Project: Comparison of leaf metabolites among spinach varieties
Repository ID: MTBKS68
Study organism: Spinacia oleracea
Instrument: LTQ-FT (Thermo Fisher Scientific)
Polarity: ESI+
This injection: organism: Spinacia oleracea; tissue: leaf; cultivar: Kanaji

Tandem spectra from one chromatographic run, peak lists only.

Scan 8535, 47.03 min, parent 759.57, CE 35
  253.00 : 10
  304.39 : 12
  337.79 : 26
  475.34 : 38
  478.20 : 66
  496.46 : 100
  497.43 : 5
  502.29 : 91
  503.29 : 23
  520.32 : 14
  553.35 : 21
  576.56 : 9
  591.42 : 10
  616.59 : 21
  645.57 : 7
  700.77 : 15
  707.16 : 26
  732.35 : 16

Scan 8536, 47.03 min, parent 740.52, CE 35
  599.44 : 100

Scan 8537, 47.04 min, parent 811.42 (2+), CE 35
  666.19 : 11
  680.23 : 58
  681.04 : 10
  722.76 : 14
  723.41 : 5
  728.03 : 6
  736.76 : 100
  737.38 : 24
  738.04 : 5
  788.25 : 15
  788.86 : 9
  793.65 : 14
  1065.37 : 5
  1066.40 : 6
  1164.51 : 8
  1165.51 : 18
  1166.55 : 6
  1222.52 : 9

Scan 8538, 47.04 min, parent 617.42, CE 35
  207.26 : 5
  221.16 : 12
  261.10 : 5
  263.05 : 6
  339.20 : 7
  373.25 : 5
  391.23 : 6
  405.34 : 7
  409.38 : 6
  431.38 : 10
  525.40 : 17
  543.49 : 5
  547.45 : 5
  559.50 : 5
  561.56 : 6
  581.33 : 15
  598.79 : 7
  599.42 : 100

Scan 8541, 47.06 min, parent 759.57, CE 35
  280.84 : 26
  329.34 : 22
  341.74 : 8
  372.81 : 23
  381.28 : 30
  478.56 : 30
  479.50 : 37
  491.38 : 12
  496.42 : 100
  497.25 : 17
  501.99 : 14
  502.62 : 40
  503.28 : 30
  558.65 : 67
  575.52 : 60
  585.06 : 16

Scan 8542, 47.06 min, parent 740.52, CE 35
  599.40 : 100

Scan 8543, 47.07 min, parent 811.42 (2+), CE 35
  665.74 : 4
  666.49 : 14
  680.26 : 54
  680.93 : 14
  722.74 : 16
  723.37 : 6
  727.93 : 5
  736.75 : 100
  737.59 : 33
  788.51 : 27
  793.44 : 11
  1065.64 : 5
  1066.50 : 8
  1164.51 : 9
  1165.50 : 19
  1166.57 : 5
  1221.59 : 5
  1222.61 : 11

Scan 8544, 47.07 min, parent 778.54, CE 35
  318.37 : 31
  356.08 : 27
  383.46 : 25
  478.27 : 27
  490.73 : 55
  500.52 : 100
  502.37 : 68
  503.50 : 59
  504.27 : 46
  509.29 : 41
  510.11 : 37
  567.39 : 34
  616.55 : 51
  637.48 : 28
  650.01 : 45
  652.57 : 28
  711.26 : 50
  742.23 : 29

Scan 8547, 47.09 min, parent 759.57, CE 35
  418.98 : 8
  478.25 : 75
  479.12 : 11
  496.32 : 67
  497.21 : 16
  502.23 : 100
  503.32 : 16
  504.13 : 13
  520.26 : 47
  522.10 : 13
  575.52 : 17
  576.95 : 14
  617.46 : 10
  618.52 : 14
  620.25 : 12
  635.27 : 9
  676.71 : 9
  742.91 : 12

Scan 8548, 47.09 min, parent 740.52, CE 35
  599.36 : 100

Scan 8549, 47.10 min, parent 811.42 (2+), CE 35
  666.33 : 14
  679.79 : 9
  680.46 : 42
  722.94 : 11
  736.93 : 100
  737.88 : 5
  788.52 : 16
  793.59 : 8
  1066.42 : 6
  1164.52 : 7
  1165.53 : 12
  1166.55 : 3
  1222.55 : 6

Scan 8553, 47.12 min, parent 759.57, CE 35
  437.36 : 36
  469.28 : 15
  478.39 : 70
  479.43 : 31
  491.41 : 26
  496.33 : 69
  497.41 : 22
  502.35 : 100
  503.46 : 85
  513.41 : 8
  520.70 : 8
  533.83 : 26
  553.31 : 18
  561.05 : 21
  597.55 : 8
  632.50 : 11
  699.79 : 14
  741.04 : 7

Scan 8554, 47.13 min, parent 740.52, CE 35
  599.38 : 100

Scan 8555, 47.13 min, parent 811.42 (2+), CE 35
  666.39 : 19
  680.18 : 54
  680.97 : 14
  722.81 : 13
  723.55 : 5
  728.07 : 4
  736.70 : 100
  737.41 : 34
  788.53 : 21
  793.62 : 8
  801.92 : 3
  995.36 : 4
  1065.53 : 4
  1066.58 : 5
  1164.49 : 7
  1165.49 : 16
  1166.57 : 7
  1222.52 : 10

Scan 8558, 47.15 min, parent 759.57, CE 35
  346.55 : 5
  476.64 : 4
  478.39 : 81
  479.23 : 30
  494.51 : 21
  496.23 : 30
  500.11 : 5
  502.31 : 100
  503.11 : 13
  504.30 : 6
  505.62 : 13
  520.30 : 36
  522.30 : 4
  532.37 : 7
  575.40 : 20
  597.40 : 9
  655.62 : 7
  739.71 : 5

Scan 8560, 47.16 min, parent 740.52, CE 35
  598.79 : 4
  599.50 : 100

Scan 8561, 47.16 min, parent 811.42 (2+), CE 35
  665.73 : 4
  666.50 : 11
  680.31 : 56
  681.44 : 5
  722.98 : 15
  727.81 : 6
  736.93 : 100
  737.92 : 4
  788.37 : 13
  789.07 : 8
  793.56 : 7
  1065.57 : 4
  1066.43 : 6
  1164.57 : 7
  1165.46 : 14
  1166.63 : 5
  1221.61 : 4
  1222.71 : 8

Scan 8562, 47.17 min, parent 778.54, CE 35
  335.24 : 30
  451.77 : 21
  478.36 : 67
  479.16 : 23
  500.46 : 34
  502.22 : 100
  518.25 : 43
  523.47 : 17
  524.46 : 25
  561.07 : 14
  567.48 : 34
  575.52 : 26
  585.12 : 59
  637.51 : 52
  638.31 : 23
  649.81 : 58
  735.37 : 39
  755.74 : 22

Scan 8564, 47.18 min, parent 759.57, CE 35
  279.79 : 16
  309.47 : 7
  335.31 : 4
  422.23 : 12
  478.40 : 60
  479.50 : 26
  494.02 : 6
  496.21 : 78
  497.24 : 23
  502.34 : 100
  503.25 : 34
  520.42 : 7
  522.14 : 12
  558.76 : 14
  575.45 : 17
  618.34 : 4
  671.17 : 9
  741.13 : 5

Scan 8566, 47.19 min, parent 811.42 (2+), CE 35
  666.29 : 15
  666.98 : 5
  680.33 : 68
  681.35 : 5
  722.94 : 17
  727.84 : 4
  736.79 : 100
  737.46 : 34
  788.55 : 21
  793.62 : 13
  794.47 : 4
  995.37 : 5
  1065.50 : 4
  1066.52 : 9
  1164.50 : 8
  1165.46 : 19
  1166.54 : 6
  1222.59 : 9

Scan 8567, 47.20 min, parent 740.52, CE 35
  599.34 : 100

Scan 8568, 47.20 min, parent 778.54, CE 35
  317.36 : 16
  478.38 : 100
  491.73 : 22
  493.57 : 33
  500.48 : 15
  505.30 : 29
  508.45 : 16
  567.61 : 16
  585.06 : 27
  585.72 : 13
  616.60 : 21
  637.26 : 63
  638.44 : 28
  649.31 : 31
  650.20 : 15
  655.76 : 20
  735.02 : 15
  759.81 : 29

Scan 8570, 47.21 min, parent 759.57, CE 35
  340.82 : 18
  379.34 : 15
  419.16 : 14
  478.19 : 64
  479.43 : 20
  496.21 : 57
  497.31 : 8
  502.48 : 100
  503.46 : 22
  520.27 : 41
  520.92 : 8
  521.61 : 10
  531.18 : 13
  553.29 : 11
  575.56 : 18
  617.08 : 6
  715.32 : 8
  731.29 : 8

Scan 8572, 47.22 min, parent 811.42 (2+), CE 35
  666.38 : 13
  680.32 : 54
  722.90 : 14
  736.88 : 100
  737.85 : 4
  788.47 : 20
  793.57 : 10
  1065.60 : 4
  1066.42 : 6
  1164.65 : 9
  1165.56 : 11
  1166.43 : 4
  1221.48 : 3
  1222.52 : 6

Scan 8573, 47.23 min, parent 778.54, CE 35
  323.51 : 13
  335.43 : 13
  475.49 : 14
  478.34 : 51
  479.25 : 19
  500.29 : 49
  502.41 : 100
  510.88 : 22
  518.37 : 28
  553.51 : 21
  567.53 : 34
  575.31 : 15
  585.38 : 95
  599.50 : 23
  637.46 : 83
  649.24 : 28
  650.11 : 46
  755.20 : 21

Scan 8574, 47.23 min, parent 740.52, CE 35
  599.44 : 100

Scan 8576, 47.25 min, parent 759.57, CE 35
  444.46 : 19
  445.47 : 11
  477.22 : 13
  478.36 : 100
  491.74 : 23
  496.34 : 64
  497.52 : 12
  502.37 : 100
  503.24 : 26
  520.14 : 8
  521.32 : 19
  553.61 : 16
  575.43 : 14
  597.51 : 15
  601.15 : 12
  643.32 : 19
  651.56 : 10
  727.35 : 29

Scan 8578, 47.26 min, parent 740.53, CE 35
  599.45 : 100

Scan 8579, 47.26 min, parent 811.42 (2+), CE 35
  666.14 : 14
  666.91 : 5
  680.22 : 51
  680.95 : 13
  723.02 : 17
  727.72 : 4
  728.49 : 6
  736.78 : 100
  737.44 : 33
  788.52 : 22
  793.46 : 11
  994.37 : 3
  1065.53 : 4
  1066.55 : 8
  1164.48 : 8
  1165.51 : 19
  1166.57 : 5
  1222.52 : 8

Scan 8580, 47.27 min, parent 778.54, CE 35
  307.20 : 45
  309.35 : 26
  335.42 : 38
  461.25 : 36
  477.69 : 38
  478.45 : 40
  484.18 : 23
  489.59 : 35
  493.40 : 27
  500.57 : 22
  502.29 : 100
  530.71 : 27
  567.41 : 54
  585.48 : 92
  595.46 : 27
  607.06 : 24
  650.11 : 89
  735.22 : 27

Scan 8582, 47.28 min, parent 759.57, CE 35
  478.41 : 6
  479.54 : 16
  496.31 : 67
  497.19 : 52
  502.33 : 81
  503.36 : 63
  520.52 : 100
  521.24 : 31
  575.37 : 6
  576.56 : 45
  597.43 : 15
  604.49 : 6
  621.67 : 38
  631.20 : 35
  691.28 : 10

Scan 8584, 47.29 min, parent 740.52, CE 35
  599.45 : 100

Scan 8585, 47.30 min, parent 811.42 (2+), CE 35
  666.39 : 17
  680.18 : 39
  681.02 : 17
  722.81 : 13
  723.50 : 4
  728.06 : 6
  736.91 : 100
  737.84 : 5
  788.53 : 17
  794.06 : 6
  995.40 : 4
  1065.45 : 4
  1066.50 : 5
  1164.65 : 8
  1165.51 : 11
  1166.44 : 5
  1221.65 : 4
  1222.57 : 5

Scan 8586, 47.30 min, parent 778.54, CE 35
  307.40 : 13
  309.26 : 13
  335.27 : 32
  337.31 : 22
  457.49 : 13
  475.42 : 19
  478.46 : 39
  479.42 : 23
  502.51 : 16
  504.66 : 11
  511.45 : 10
  567.17 : 49
  585.41 : 100
  618.95 : 13
  637.56 : 46
  649.25 : 29
  650.14 : 19
  735.28 : 15

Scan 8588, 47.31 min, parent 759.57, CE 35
  268.25 : 13
  317.16 : 7
  470.29 : 7
  476.30 : 5
  478.49 : 60
  479.38 : 26
  480.99 : 10
  496.17 : 72
  497.20 : 23
  502.48 : 100
  503.30 : 23
  520.37 : 23
  553.30 : 42
  576.79 : 7
  615.77 : 9
  699.41 : 8
  741.44 : 15
  742.82 : 10

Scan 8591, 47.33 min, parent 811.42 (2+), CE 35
  666.14 : 11
  666.87 : 4
  679.80 : 13
  680.45 : 45
  722.67 : 12
  723.45 : 3
  727.99 : 4
  736.83 : 100
  788.17 : 14
  788.89 : 5
  793.70 : 7
  1065.49 : 4
  1066.48 : 4
  1164.49 : 8
  1165.54 : 15
  1166.53 : 4
  1221.59 : 5
  1222.56 : 5

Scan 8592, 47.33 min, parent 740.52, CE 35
  599.39 : 100

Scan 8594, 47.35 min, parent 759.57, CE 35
  281.24 : 22
  420.26 : 23
  478.32 : 45
  479.38 : 47
  496.46 : 86
  501.86 : 100
  502.55 : 50
  503.47 : 40
  520.20 : 10
  575.57 : 56
  576.33 : 19
  618.67 : 18
  697.21 : 34
  698.92 : 35

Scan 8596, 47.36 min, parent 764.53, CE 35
  333.16 : 8
  335.34 : 9
  336.34 : 6
  403.41 : 7
  449.18 : 7
  475.28 : 7
  501.33 : 8
  502.37 : 8
  503.65 : 11
  567.58 : 19
  584.78 : 20
  585.51 : 100
  614.23 : 10
  623.33 : 70
  636.05 : 11
  728.98 : 31
  729.69 : 8
  746.34 : 17

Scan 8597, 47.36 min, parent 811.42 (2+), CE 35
  666.15 : 16
  680.18 : 47
  680.96 : 18
  722.76 : 12
  728.20 : 6
  736.33 : 10
  736.98 : 100
  737.97 : 4
  788.51 : 21
  793.57 : 10
  995.50 : 4
  1065.41 : 5
  1066.45 : 7
  1164.63 : 12
  1165.57 : 15
  1166.50 : 6
  1222.48 : 8
  1223.48 : 4

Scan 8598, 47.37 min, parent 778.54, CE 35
  280.75 : 9
  307.16 : 16
  335.39 : 19
  475.26 : 9
  478.47 : 50
  479.40 : 18
  493.40 : 7
  500.32 : 9
  502.37 : 27
  503.41 : 11
  521.23 : 10
  567.56 : 30
  585.30 : 100
  637.29 : 9
  649.37 : 37
  650.03 : 13
  673.14 : 8
  759.88 : 13

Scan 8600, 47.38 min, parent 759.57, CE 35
  364.67 : 48
  444.41 : 12
  456.09 : 39
  476.09 : 12
  478.48 : 70
  479.45 : 29
  496.31 : 26
  497.29 : 62
  502.31 : 81
  503.25 : 100
  505.47 : 30
  517.38 : 70
  520.04 : 35
  558.63 : 98
  576.37 : 54
  618.57 : 44
  698.25 : 30
  741.14 : 15

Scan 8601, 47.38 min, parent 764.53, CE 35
  313.24 : 4
  335.22 : 15
  357.22 : 5
  389.32 : 4
  475.24 : 3
  489.51 : 4
  493.52 : 9
  502.38 : 7
  515.29 : 4
  567.46 : 11
  585.45 : 100
  614.60 : 4
  622.67 : 6
  623.46 : 26
  636.07 : 4
  637.46 : 4
  643.41 : 4
  729.31 : 7

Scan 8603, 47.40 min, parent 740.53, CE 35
  599.39 : 100

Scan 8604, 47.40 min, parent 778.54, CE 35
  305.29 : 4
  307.43 : 10
  309.41 : 4
  335.26 : 21
  404.67 : 4
  478.32 : 26
  479.41 : 8
  493.39 : 6
  500.21 : 15
  502.29 : 16
  503.40 : 7
  505.31 : 6
  511.43 : 5
  567.35 : 29
  585.37 : 100
  637.29 : 9
  649.60 : 15
  710.60 : 4

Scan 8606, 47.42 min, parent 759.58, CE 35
  217.21 : 10
  387.58 : 18
  422.26 : 8
  443.41 : 4
  453.16 : 13
  477.27 : 13
  478.43 : 100
  496.01 : 75
  497.38 : 26
  498.04 : 4
  502.41 : 71
  503.48 : 38
  504.37 : 10
  505.54 : 6
  520.48 : 6
  575.45 : 4
  576.31 : 9
  645.18 : 21

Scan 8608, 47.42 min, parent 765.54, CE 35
  307.22 : 5
  351.05 : 6
  475.70 : 6
  502.30 : 12
  524.32 : 6
  539.45 : 7
  568.64 : 14
  585.35 : 21
  586.51 : 100
  623.46 : 6
  624.49 : 36
  636.28 : 11
  672.26 : 6
  684.24 : 5
  710.20 : 6
  719.33 : 18
  730.06 : 7
  748.27 : 7

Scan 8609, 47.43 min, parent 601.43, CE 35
  193.02 : 6
  195.33 : 5
  203.17 : 7
  207.45 : 6
  209.30 : 7
  221.16 : 38
  227.24 : 6
  233.45 : 6
  287.31 : 7
  291.34 : 5
  299.33 : 6
  347.27 : 6
  393.32 : 14
  491.32 : 27
  509.27 : 26
  547.45 : 7
  565.46 : 13
  583.35 : 100

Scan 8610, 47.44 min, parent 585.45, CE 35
  227.25 : 5
  309.40 : 5
  337.17 : 8
  341.35 : 6
  351.47 : 6
  409.46 : 5
  447.31 : 6
  461.39 : 9
  473.46 : 7
  475.41 : 20
  487.39 : 8
  493.42 : 50
  501.44 : 9
  511.48 : 22
  515.44 : 7
  529.54 : 8
  549.47 : 10
  567.37 : 100

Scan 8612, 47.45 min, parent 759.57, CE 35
  296.37 : 92
  301.16 : 55
  307.43 : 32
  469.14 : 35
  478.46 : 57
  479.33 : 62
  496.29 : 88
  502.34 : 81
  503.51 : 20
  520.39 : 100
  553.93 : 92
  576.41 : 12
  631.21 : 72
  653.88 : 41
  701.47 : 54

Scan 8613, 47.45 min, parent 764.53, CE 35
  335.31 : 4
  469.21 : 4
  512.16 : 3
  567.45 : 16
  585.49 : 100
  622.83 : 7
  623.48 : 11
  728.59 : 5
  729.28 : 12

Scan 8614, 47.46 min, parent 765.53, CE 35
  307.23 : 10
  336.19 : 10
  478.40 : 12
  496.37 : 10
  497.70 : 18
  502.35 : 20
  503.41 : 13
  553.64 : 18
  568.46 : 19
  585.58 : 47
  586.44 : 100
  623.43 : 29
  624.54 : 42
  655.31 : 10
  719.27 : 33
  730.24 : 29
  746.76 : 16
  747.99 : 14

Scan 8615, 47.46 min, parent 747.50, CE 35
  330.48 : 11
  395.64 : 12
  421.26 : 8
  435.30 : 8
  493.67 : 10
  535.50 : 8
  575.58 : 11
  583.36 : 21
  585.49 : 100
  606.57 : 9
  612.13 : 14
  655.57 : 10
  674.48 : 8
  684.66 : 12
  711.36 : 25
  726.76 : 23
  729.46 : 24
  730.15 : 8

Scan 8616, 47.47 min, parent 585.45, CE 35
  231.19 : 5
  309.22 : 6
  335.37 : 6
  337.32 : 6
  355.42 : 6
  395.49 : 6
  435.39 : 5
  447.32 : 5
  461.34 : 7
  475.40 : 23
  487.36 : 6
  493.37 : 50
  501.36 : 9
  511.34 : 21
  515.24 : 6
  529.35 : 7
  549.43 : 6
  567.47 : 100

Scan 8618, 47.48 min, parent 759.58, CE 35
  307.31 : 7
  363.24 : 22
  416.10 : 14
  419.23 : 7
  470.34 : 29
  477.40 : 5
  478.20 : 6
  479.12 : 32
  484.99 : 9
  494.38 : 11
  496.32 : 83
  497.46 : 7
  502.36 : 100
  503.40 : 39
  519.59 : 11
  520.39 : 19
  597.23 : 7
  732.80 : 5

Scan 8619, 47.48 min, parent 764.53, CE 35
  335.32 : 6
  461.34 : 3
  478.40 : 5
  493.48 : 5
  502.23 : 4
  567.42 : 16
  585.42 : 100
  622.61 : 5
  623.47 : 13
  729.25 : 5

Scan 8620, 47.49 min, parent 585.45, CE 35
  201.32 : 5
  299.37 : 6
  335.37 : 9
  355.39 : 6
  369.36 : 5
  395.26 : 7
  461.38 : 8
  463.38 : 5
  473.41 : 5
  475.45 : 28
  489.32 : 7
  493.41 : 56
  501.47 : 8
  503.37 : 6
  511.43 : 32
  529.52 : 7
  549.32 : 9
  567.41 : 100

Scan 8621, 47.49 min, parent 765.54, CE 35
  273.31 : 16
  308.33 : 17
  470.30 : 22
  502.26 : 20
  503.38 : 14
  511.71 : 16
  513.30 : 18
  549.17 : 17
  552.90 : 15
  568.50 : 14
  585.14 : 24
  586.43 : 100
  623.36 : 22
  624.50 : 37
  636.67 : 19
  719.21 : 36
  730.21 : 15
  747.55 : 31

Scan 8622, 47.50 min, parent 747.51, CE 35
  294.47 : 6
  323.19 : 9
  353.46 : 5
  369.38 : 12
  473.25 : 6
  517.16 : 6
  585.49 : 100
  586.33 : 9
  591.56 : 6
  606.57 : 13
  609.72 : 6
  613.44 : 11
  637.24 : 7
  675.60 : 11
  693.41 : 13
  711.67 : 14
  715.49 : 10
  729.53 : 26

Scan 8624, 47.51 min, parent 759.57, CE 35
  233.20 : 31
  419.18 : 14
  477.52 : 17
  478.41 : 90
  491.45 : 6
  496.34 : 100
  497.23 : 35
  502.10 : 53
  503.30 : 28
  520.50 : 79
  553.26 : 71
  576.68 : 19
  715.55 : 25
  724.64 : 11
  742.18 : 36

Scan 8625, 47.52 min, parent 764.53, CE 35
  307.22 : 4
  335.15 : 6
  337.39 : 4
  475.37 : 4
  478.59 : 3
  493.46 : 4
  502.28 : 4
  567.35 : 11
  585.45 : 100
  622.99 : 4
  623.62 : 10
  729.21 : 10
  746.45 : 3
  747.13 : 3

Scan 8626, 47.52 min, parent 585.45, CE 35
  295.26 : 6
  305.23 : 6
  309.31 : 7
  337.33 : 9
  351.37 : 6
  395.33 : 6
  461.36 : 9
  473.30 : 8
  475.40 : 25
  487.28 : 6
  489.39 : 7
  493.43 : 57
  501.42 : 9
  511.41 : 24
  515.39 : 9
  529.44 : 7
  549.44 : 9
  567.34 : 100

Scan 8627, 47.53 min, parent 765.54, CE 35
  335.46 : 10
  469.14 : 13
  478.27 : 12
  497.41 : 29
  500.88 : 12
  501.80 : 10
  502.68 : 12
  510.73 : 14
  530.51 : 10
  585.45 : 27
  586.53 : 100
  623.63 : 13
  624.59 : 34
  626.36 : 9
  705.47 : 11
  719.14 : 25
  730.27 : 11
  747.31 : 14

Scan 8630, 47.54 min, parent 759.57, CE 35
  343.00 : 22
  350.11 : 20
  443.41 : 12
  452.50 : 7
  463.98 : 10
  469.31 : 5
  478.27 : 100
  479.62 : 10
  495.67 : 57
  496.55 : 45
  497.27 : 30
  502.45 : 57
  503.27 : 14
  504.48 : 19
  520.53 : 21
  575.94 : 14
  645.96 : 3

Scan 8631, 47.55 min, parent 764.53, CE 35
  307.40 : 5
  335.11 : 5
  493.56 : 4
  502.35 : 8
  567.39 : 14
  585.48 : 100
  622.98 : 4
  623.60 : 10
  635.58 : 3
  729.23 : 7

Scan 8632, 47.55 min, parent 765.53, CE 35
  269.31 : 10
  335.16 : 12
  344.19 : 9
  451.54 : 9
  478.39 : 16
  502.38 : 22
  503.51 : 23
  553.68 : 11
  585.36 : 43
  586.35 : 100
  596.40 : 9
  623.61 : 26
  624.54 : 35
  636.71 : 10
  637.80 : 9
  641.20 : 7
  719.17 : 20
  730.33 : 12

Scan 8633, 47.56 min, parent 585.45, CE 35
  309.31 : 6
  323.23 : 5
  335.27 : 5
  337.36 : 6
  395.40 : 7
  447.37 : 6
  461.40 : 9
  473.37 : 7
  475.38 : 20
  487.45 : 10
  489.32 : 7
  493.42 : 51
  501.38 : 8
  511.42 : 26
  515.43 : 9
  529.35 : 11
  549.48 : 9
  567.50 : 100

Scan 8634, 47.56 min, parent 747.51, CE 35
  317.42 : 13
  337.37 : 15
  407.17 : 13
  415.06 : 20
  433.35 : 20
  469.46 : 22
  486.60 : 15
  549.79 : 23
  567.34 : 15
  583.66 : 20
  585.45 : 100
  606.15 : 19
  607.07 : 23
  627.36 : 37
  651.25 : 18
  711.40 : 48
  720.65 : 13
  729.54 : 41

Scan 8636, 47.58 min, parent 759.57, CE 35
  447.44 : 3
  469.62 : 5
  478.39 : 31
  479.32 : 16
  496.27 : 100
  497.44 : 14
  498.45 : 3
  502.29 : 58
  503.35 : 3
  520.45 : 29
  521.11 : 3
  575.34 : 22
  593.33 : 3
  594.31 : 4
  623.14 : 6

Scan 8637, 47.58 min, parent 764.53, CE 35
  335.25 : 5
  475.38 : 3
  493.40 : 5
  502.46 : 5
  567.43 : 16
  585.45 : 100
  623.42 : 12
  729.19 : 8

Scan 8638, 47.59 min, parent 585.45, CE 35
  307.29 : 6
  309.28 : 6
  335.16 : 7
  341.41 : 9
  381.27 : 6
  409.26 : 6
  423.22 : 7
  461.36 : 11
  475.38 : 28
  487.38 : 10
  489.39 : 7
  493.34 : 58
  511.41 : 22
  515.32 : 9
  529.44 : 10
  531.41 : 6
  549.39 : 8
  567.42 : 100

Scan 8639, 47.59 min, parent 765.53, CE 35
  369.34 : 7
  478.43 : 12
  479.42 : 9
  497.06 : 9
  502.39 : 23
  503.31 : 13
  530.14 : 7
  553.26 : 15
  567.55 : 11
  585.21 : 21
  586.43 : 100
  596.14 : 7
  623.68 : 16
  624.54 : 21
  656.27 : 7
  719.04 : 17
  730.36 : 17
  752.40 : 8

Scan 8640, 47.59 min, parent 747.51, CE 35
  353.30 : 6
  395.37 : 6
  465.40 : 7
  479.25 : 6
  497.27 : 5
  529.57 : 5
  539.28 : 6
  567.61 : 14
  579.58 : 7
  583.28 : 13
  585.46 : 100
  606.06 : 19
  627.51 : 7
  675.58 : 18
  693.34 : 8
  711.31 : 27
  711.97 : 8
  729.37 : 37

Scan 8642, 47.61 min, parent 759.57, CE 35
  214.42 : 5
  289.24 : 5
  307.07 : 3
  343.22 : 6
  422.22 : 4
  461.12 : 4
  469.19 : 33
  478.35 : 39
  479.32 : 11
  496.32 : 100
  497.48 : 17
  502.43 : 60
  503.48 : 10
  504.42 : 13
  520.54 : 17
  521.42 : 12
  575.68 : 10
  713.44 : 18
